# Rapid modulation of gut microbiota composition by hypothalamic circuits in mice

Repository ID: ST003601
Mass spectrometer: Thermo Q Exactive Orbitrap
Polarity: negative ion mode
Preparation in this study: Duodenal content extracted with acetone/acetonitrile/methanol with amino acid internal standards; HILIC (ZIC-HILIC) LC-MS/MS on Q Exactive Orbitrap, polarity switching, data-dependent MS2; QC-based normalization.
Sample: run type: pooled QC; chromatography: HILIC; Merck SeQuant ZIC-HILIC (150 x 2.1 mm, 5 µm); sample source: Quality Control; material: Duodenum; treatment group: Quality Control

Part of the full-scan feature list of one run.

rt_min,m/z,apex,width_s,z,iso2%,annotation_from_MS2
1.98,75.0089,9.9e5,10,-,-,
2.04,264.0181,3.9e7,13,-,-,
2.04,323.0620,4.9e6,13,1,-,
2.04,231.9924,2.3e6,13,-,-,
2.09,241.0124,8.0e7,13,1,31,
2.09,173.0100,7.8e7,13,1,-,
2.09,91.0043,7.5e7,13,-,-,
2.09,219.0151,5.2e7,13,1,8,
2.09,142.9997,3.8e7,13,1,-,
2.09,205.0360,3.1e7,13,1,-,
2.09,251.0409,2.6e7,13,-,-,
2.09,295.0670,1.6e7,13,-,-,
2.09,268.0307,1.1e7,13,1,2,
2.09,263.0406,9.4e6,16,-,-,
2.09,112.9892,8.6e6,13,-,-,
2.09,99.0096,7.7e6,13,1,-,
2.09,129.0206,7.4e6,13,1,-,
2.09,145.0153,6.2e6,13,-,-,
2.09,126.9541,5.6e6,10,-,-,
2.09,208.9864,5.2e6,13,1,30,
2.09,111.0100,3.2e6,13,1,-,
2.09,116.0366,2.5e6,10,1,-,
2.09,319.0283,2.3e6,13,-,-,
2.09,85.0299,1.7e6,13,-,-,
2.09,236.0051,1.6e6,13,1,-,
2.09,332.9787,1.1e6,13,-,-,
2.20,161.0467,4.6e6,13,-,-,C6H9O5-
2.20,305.0700,1.2e6,13,-,-,
2.26,778.5716,1.1e6,13,1,-,
2.31,188.0032,2.3e6,13,-,-,
2.36,231.0150,2.2e7,10,1,1,
2.36,160.0627,1.1e7,10,1,-,
2.36,71.0139,5.4e6,10,-,-,
2.36,179.0394,2.4e6,13,-,-,
2.36,817.5045,2.3e6,13,1,-,
2.36,232.0653,1.5e6,16,1,-,
2.36,388.1802,1.0e6,13,1,-,
2.42,115.0050,7.7e7,13,1,1,
2.42,91.0044,7.0e7,23,1,-,
2.42,161.0103,2.8e6,13,1,-,
2.42,387.2027,2.6e6,13,1,-,
2.42,429.2133,1.4e6,16,1,-,C21H33O9-
2.42,351.0182,1.1e6,13,-,-,C15H11O8S-
2.47,196.9770,9.4e7,16,1,4,
2.53,343.1626,2.1e6,13,-,-,
2.53,406.1581,1.1e6,13,-,-,
2.58,91.0044,6.8e7,29,1,-,
2.58,61.9883,8.1e6,16,-,-,
2.58,510.2525,7.0e6,10,1,-,
2.58,126.9372,4.4e6,16,-,-,
2.58,415.1975,2.8e6,13,1,-,
2.58,128.9343,2.7e6,16,-,-,
2.58,392.1386,2.6e6,16,1,-,
2.58,217.0180,2.2e6,10,-,-,
2.58,237.0805,2.1e6,13,-,-,C9H17O5S-
2.58,159.0310,1.9e6,10,-,-,
2.58,226.9970,1.9e6,29,1,-,
2.58,133.0519,1.4e6,16,-,-,
2.58,319.0970,1.4e6,10,-,-,
2.58,769.5049,1.3e6,16,1,-,
2.58,197.0229,1.3e6,10,-,-,
2.58,367.0132,1.2e6,13,1,-,
2.58,554.3164,1.2e6,13,1,-,
2.58,262.0024,1.1e6,13,-,-,
2.58,145.0518,1.0e6,10,-,-,
2.64,496.2739,3.9e7,16,1,2,
2.64,273.0073,1.3e7,19,1,4,
2.64,87.0094,7.4e6,20,1,-,
2.64,515.2678,4.0e6,13,1,-,
2.64,494.2577,3.3e6,13,1,-,
2.64,364.1801,2.9e6,16,1,-,C16H30NO6S-
2.64,80.9753,2.6e6,13,-,-,
2.64,187.0732,2.6e6,10,1,-,
2.64,242.9969,2.5e6,13,1,-,
2.64,393.0651,1.8e6,13,1,-,
2.64,82.9724,9.9e5,13,-,-,
2.74,128.0366,2.2e7,10,1,1,
2.74,464.3016,2.8e6,13,1,4,
2.74,160.0445,1.5e6,19,-,-,
2.80,182.0467,5.9e6,16,1,-,
2.91,160.0449,3.3e7,13,1,4,
2.91,481.2078,4.2e6,13,1,5,
2.91,164.0521,2.6e6,13,1,-,
2.91,119.0363,2.0e6,16,1,-,
2.91,344.0399,1.0e6,16,1,-,
3.02,91.0044,7.0e7,13,1,-,
3.02,206.0465,2.5e7,10,1,-,
3.02,242.0229,4.2e6,13,-,-,
3.02,269.0413,2.0e6,13,-,-,
3.02,231.0990,1.5e6,13,1,-,
3.02,244.0197,1.3e6,13,-,-,
3.02,245.0126,1.2e6,19,1,-,
3.07,318.0291,2.7e6,13,-,-,
3.07,333.9584,1.3e6,13,-,-,
3.12,91.0043,7.7e7,29,-,-,
3.23,126.9063,5.7e7,16,-,-,
3.23,110.9771,3.0e7,19,1,5,
3.23,172.9113,1.5e6,13,-,-,
3.28,512.2694,2.9e8,13,1,3,C26H42NO7S-
3.28,196.9769,4.5e7,13,1,4,
3.28,61.9882,3.8e6,22,-,-,
3.28,223.0650,2.1e6,13,1,-,
3.28,246.9919,1.6e6,13,-,-,
3.28,128.0705,1.1e6,13,-,-,
3.34,498.2899,8.2e7,13,-,-,
3.34,103.0047,5.1e6,16,1,-,
3.34,500.2959,2.3e6,13,-,-,
3.34,333.0076,1.9e6,10,-,-,
3.34,512.3012,1.8e6,16,-,-,
3.39,496.2737,2.3e7,13,1,-,
3.39,61.9883,9.4e6,13,-,-,
3.39,510.2526,3.8e6,16,1,-,
3.39,189.0413,2.6e6,13,1,-,
3.39,498.2535,2.1e6,13,1,-,
3.39,86.0001,1.4e6,36,-,-,
3.39,365.0704,1.4e6,16,1,-,
3.39,199.0731,1.1e6,16,-,-,
3.44,381.1016,2.1e6,16,-,-,
3.44,128.0366,1.8e6,19,-,-,
3.44,119.0362,1.7e6,26,-,-,
3.50,188.0573,2.7e7,13,1,1,
3.50,687.3563,1.1e6,13,1,10,
3.55,146.0471,1.4e7,13,1,-,
3.55,195.0517,7.3e6,13,1,1,
3.55,185.0230,4.2e6,16,1,32,
3.55,149.0466,2.7e6,13,1,-,
3.66,89.0251,1.5e7,36,-,-,
3.66,146.0293,8.9e6,20,1,4,
3.66,351.0693,1.4e6,20,1,9,
3.72,92.0080,1.4e6,13,-,-,
3.77,212.0418,1.8e6,23,1,-,
3.77,254.0154,1.5e6,16,1,-,
3.83,147.0310,2.8e6,16,1,-,
3.83,128.0366,1.3e6,23,-,-,
3.83,132.8691,1.2e6,52,-,-,
3.88,91.0043,7.4e7,23,1,-,
4.10,499.2928,2.1e7,43,-,-,
4.10,500.2841,1.7e6,43,-,-,
4.10,128.0366,1.2e6,16,-,-,
4.21,92.0078,1.6e6,29,-,-,
4.32,512.2691,4.2e7,20,1,2,C26H42NO7S-
4.37,212.0029,1.9e6,13,-,-,
4.43,496.2736,3.2e6,29,1,-,
4.43,515.2677,1.5e6,13,-,-,
4.43,312.0949,1.0e6,16,1,-,
4.48,494.2579,1.6e6,13,1,-,
4.48,128.0366,1.2e6,23,-,-,
4.53,135.0326,9.0e7,10,1,2,
4.53,174.0417,3.9e6,16,1,-,
4.53,554.3166,1.1e6,16,1,-,
4.59,181.0377,2.6e6,16,-,-,
4.59,279.9953,1.5e6,16,1,9,
4.64,254.9817,7.1e6,26,-,-,C6H7O9S-
4.64,747.5193,2.0e6,19,1,12,
4.70,89.0250,9.6e6,72,-,-,
4.70,185.0230,5.9e6,26,1,30,
4.70,146.0293,3.3e6,59,-,-,
4.70,149.0466,2.4e6,36,1,-,
4.70,212.0418,1.3e6,26,1,-,
4.75,134.0485,1.3e6,13,1,-,
4.81,187.0732,5.4e6,16,1,-,
4.81,61.9882,4.3e6,29,-,-,
4.86,105.0205,8.4e6,39,-,-,
4.86,147.0310,2.5e6,36,1,-,
4.86,135.9722,2.4e6,49,-,-,
4.86,117.0206,2.1e6,36,-,-,
4.86,132.8691,1.2e6,16,-,-,
4.91,228.9944,2.9e7,251,-,-,
4.91,226.9970,5.3e6,20,1,4,
4.91,195.0517,5.0e6,36,1,-,
4.91,61.9883,4.5e6,20,-,-,
4.91,126.9372,1.4e6,42,1,65,
4.91,128.0366,1.3e6,36,-,-,
4.91,254.0154,1.3e6,26,1,-,
4.91,86.0001,1.3e6,23,-,-,
4.97,421.1365,1.3e6,13,1,-,C18H21N4O8-
5.02,91.0044,7.8e7,46,1,-,
5.08,289.0677,2.2e7,16,1,1,
5.08,243.0623,1.4e7,16,1,1,
5.08,279.0389,1.1e7,16,1,29,
5.08,306.0579,7.4e6,13,1,2,
5.08,349.0891,1.9e6,13,1,-,
5.13,151.0273,9.2e7,16,1,-,
5.13,395.0959,3.4e6,13,1,-,
5.13,758.3575,2.6e6,20,1,13,
5.13,303.0595,2.3e6,13,-,-,
5.13,152.0243,1.3e6,16,1,-,
5.13,214.0224,1.1e6,16,-,-,
5.19,666.3186,3.6e6,16,1,8,
5.19,117.0206,1.5e6,72,-,-,
5.30,173.0576,1.9e6,20,1,-,
5.41,133.0155,2.1e7,33,-,-,
5.41,173.0100,5.7e6,33,1,1,
5.41,129.0206,1.3e6,33,1,-,
5.46,128.0366,1.2e6,16,-,-,
5.51,91.0043,8.0e7,29,-,-,
5.51,89.0250,6.4e6,26,-,-,
5.68,89.0250,4.9e6,26,-,-,
5.73,92.0076,1.8e6,19,-,-,
5.89,514.2849,1.6e8,36,1,3,
